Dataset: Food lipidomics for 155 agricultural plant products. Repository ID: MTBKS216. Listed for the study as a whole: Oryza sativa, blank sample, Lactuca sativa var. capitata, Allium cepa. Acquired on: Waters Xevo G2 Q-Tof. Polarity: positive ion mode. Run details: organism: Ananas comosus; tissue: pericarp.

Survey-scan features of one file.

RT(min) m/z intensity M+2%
5.83 397.3802 4.4e2 -
5.83 1095.8247 3.6e2 -
5.83 1043.7510 1.5e3 -
5.83 854.6743 1.1e3 -
5.83 816.6438 1.1e3 -
5.83 1022.7793 1.1e3 -
5.83 875.6581 8.8e2 -
5.83 903.5576 5.0e2 -
5.83 560.4898 4.8e2 -
5.83 129.1035 4.5e2 -
5.83 1058.7077 4.2e2 -
5.83 552.4349 4.1e2 -
5.84 760.5737 1.3e3 -
5.84 702.8650 8.1e2 -
5.84 392.2847 5.9e2 -
5.84 770.6466 4.7e2 -
5.84 1094.8431 3.8e2 -
5.84 579.5260 3.7e2 -
5.84 719.5696 1.7e3 -
5.84 702.8472 1.6e3 -
5.84 1034.7696 8.2e2 -
5.84 814.2640 8.1e2 -
5.84 646.5938 7.5e2 -
5.84 1055.7800 5.9e2 -
5.85 1044.7704 1.5e3 -
5.85 719.5495 7.1e2 -
5.85 149.9361 6.9e2 -
5.85 817.6786 4.9e2 -
5.85 788.6471 4.5e2 -
5.85 279.1580 4.4e2 -
5.85 301.2175 4.1e2 -
5.85 1039.7103 3.9e2 -
5.85 788.6080 3.9e2 -
5.86 897.6681 1.1e3 -
5.86 799.5847 1.1e3 -
5.86 645.5924 4.3e2 -
5.86 802.6256 4.2e2 -
5.86 171.1491 4.0e2 -
5.87 579.5384 1.0e3 -
5.87 874.6390 9.5e2 -
